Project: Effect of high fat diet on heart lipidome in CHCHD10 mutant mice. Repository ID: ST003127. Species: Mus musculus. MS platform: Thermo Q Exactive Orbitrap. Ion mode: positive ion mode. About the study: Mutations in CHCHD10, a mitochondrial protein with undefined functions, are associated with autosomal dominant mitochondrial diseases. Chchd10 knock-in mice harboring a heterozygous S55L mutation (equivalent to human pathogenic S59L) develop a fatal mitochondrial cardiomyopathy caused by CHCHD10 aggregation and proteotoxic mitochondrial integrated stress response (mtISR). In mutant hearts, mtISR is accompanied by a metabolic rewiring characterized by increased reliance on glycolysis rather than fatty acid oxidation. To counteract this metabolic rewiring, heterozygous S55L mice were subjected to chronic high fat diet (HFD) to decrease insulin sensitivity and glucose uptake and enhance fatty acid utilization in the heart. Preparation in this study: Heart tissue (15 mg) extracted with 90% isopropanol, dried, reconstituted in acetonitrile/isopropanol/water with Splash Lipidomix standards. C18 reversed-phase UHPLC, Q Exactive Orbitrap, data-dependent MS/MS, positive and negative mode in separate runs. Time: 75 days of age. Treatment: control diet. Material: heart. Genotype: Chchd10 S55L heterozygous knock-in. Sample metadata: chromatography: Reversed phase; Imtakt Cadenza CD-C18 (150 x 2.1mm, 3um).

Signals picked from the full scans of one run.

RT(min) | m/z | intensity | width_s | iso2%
5.41 | 747.5311 | 5.4e5 | 13 | -
5.41 | 580.4396 | 5.3e5 | 8 | -
5.41 | 399.2494 | 4.9e5 | 6 | -
5.41 | 643.2709 | 3.8e5 | 8 | -
5.41 | 492.3664 | 2.8e5 | 9 | -
5.43 | 610.3485 | 1.8e6 | 7 | 7
5.43 | 592.3362 | 1.1e6 | 8 | -
5.43 | 630.4583 | 8.7e5 | 11 | -
5.43 | 1043.6052 | 5.5e5 | 5 | -
5.43 | 366.3356 | 3.5e5 | 6 | -
5.45 | 524.2733 | 2.9e6 | 8 | -
5.45 | 361.2725 | 1.4e6 | 7 | -
5.45 | 572.3332 | 1.4e6 | 7 | -
5.45 | 540.2487 | 5.2e5 | 6 | -
5.45 | 1003.5754 | 3.2e5 | 5 | -
5.47 | 554.2863 | 2.5e6 | 8 | -
5.47 | 452.2757 | 1.1e6 | 7 | -
5.47 | 725.5183 | 7.0e5 | 7 | -
5.47 | 546.2557 | 6.1e5 | 8 | -
5.47 | 513.3858 | 5.9e5 | 7 | -
5.47 | 576.2683 | 4.9e5 | 6 | -
5.47 | 1008.7374 | 3.4e5 | 8 | -
5.49 | 608.4459 | 7.7e5 | 8 | -
5.49 | 326.3772 | 3.6e5 | 8 | -
5.51 | 703.5055 | 6.8e5 | 9 | -
5.51 | 339.2884 | 4.8e5 | 9 | -
5.51 | 639.3424 | 3.8e5 | 9 | -
5.51 | 338.2292 | 3.3e5 | 7 | -
5.51 | 316.2473 | 3.2e5 | 7 | -
5.53 | 300.2889 | 4.1e6 | 7 | -
5.53 | 964.7116 | 1.1e6 | 11 | 18
5.53 | 848.7675 | 1.1e6 | 5 | -
5.53 | 681.4920 | 7.4e5 | 8 | -
5.53 | 902.8149 | 6.1e5 | 13 | -
5.53 | 655.3149 | 6.0e5 | 8 | -
5.53 | 482.8595 | 4.6e5 | 7 | -
5.53 | 798.5660 | 3.1e5 | 9 | -
5.55 | 491.3728 | 1.3e6 | 8 | -
5.55 | 555.2908 | 1.3e6 | 12 | -
5.55 | 786.5982 | 1.2e6 | 8 | -
5.55 | 876.7982 | 1.1e6 | 5 | 26
5.55 | 586.4332 | 9.1e5 | 8 | -
5.55 | 850.7827 | 8.3e5 | 5 | -
5.55 | 874.7824 | 6.1e5 | 5 | -
5.55 | 502.3279 | 5.4e5 | 8 | -
5.55 | 822.7521 | 4.6e5 | 8 | -
5.55 | 595.2837 | 3.7e5 | 7 | -
5.55 | 625.7808 | 3.4e5 | 9 | -
5.55 | 834.5952 | 3.3e5 | 20 | -
5.55 | 929.6533 | 2.8e5 | 9 | -
5.57 | 500.2733 | 2.1e6 | 7 | -
5.57 | 1039.6690 | 2.1e6 | 6 | 18
5.57 | 337.2726 | 1.8e6 | 7 | -
5.57 | 564.4200 | 8.2e5 | 8 | -
5.57 | 573.3021 | 7.8e5 | 8 | -
5.57 | 1061.6516 | 7.5e5 | 6 | -
5.57 | 303.2311 | 5.6e5 | 7 | -
5.57 | 502.3239 | 5.6e5 | 8 | -
5.57 | 610.3078 | 5.2e5 | 9 | -
5.57 | 548.3331 | 5.0e5 | 7 | -
5.57 | 997.6221 | 4.8e5 | 6 | -
5.57 | 776.5516 | 4.7e5 | 6 | -
5.57 | 604.2904 | 4.5e5 | 9 | -
5.57 | 1019.6043 | 3.6e5 | 6 | -
5.57 | 593.2995 | 3.5e5 | 12 | -
5.57 | 1021.6196 | 3.1e5 | 5 | -
5.59 | 468.3673 | 2.3e6 | 12 | -
5.59 | 528.3075 | 1.8e6 | 6 | -
5.59 | 659.4791 | 7.8e5 | 7 | -
5.59 | 470.3838 | 5.7e5 | 7 | -
5.59 | 754.5391 | 5.4e5 | 6 | -
5.59 | 522.2565 | 4.7e5 | 8 | -
5.59 | 598.3481 | 3.1e5 | 7 | -
5.59 | 662.2787 | 3.0e5 | 9 | -
5.59 | 1110.8064 | 3.0e5 | 8 | -
5.59 | 722.5030 | 3.0e5 | 11 | -
5.61 | 586.3486 | 1.6e6 | 7 | 9
5.61 | 508.3387 | 8.4e5 | 8 | -
5.61 | 674.4802 | 3.3e5 | 8 | -
5.63 | 314.2681 | 1.1e6 | 8 | -
5.63 | 637.4664 | 9.9e5 | 7 | -
5.63 | 336.2500 | 4.7e5 | 8 | -
5.63 | 732.5232 | 3.7e5 | 11 | -
5.63 | 1066.7796 | 3.5e5 | 8 | -
5.63 | 660.1372 | 3.3e5 | 9 | -
5.63 | 611.1064 | 2.9e5 | 5 | -
5.65 | 398.3255 | 3.4e6 | 8 | 4
5.65 | 482.3232 | 2.6e6 | 7 | -
5.65 | 450.3566 | 1.2e6 | 7 | -
5.65 | 530.2859 | 9.6e5 | 7 | -
5.65 | 542.4061 | 7.6e5 | 9 | -
5.65 | 296.2576 | 3.7e5 | 7 | -
5.65 | 958.6753 | 3.5e5 | 8 | -
5.65 | 569.3017 | 3.1e5 | 8 | -
5.67 | 284.3303 | 3.7e6 | 8 | -
5.67 | 710.5140 | 5.8e5 | 7 | -
5.69 | 520.3919 | 1.4e6 | 9 | -
5.69 | 1022.7537 | 8.9e5 | 9 | 19
5.69 | 615.4542 | 7.2e5 | 8 | -
5.69 | 599.3177 | 6.9e5 | 8 | -
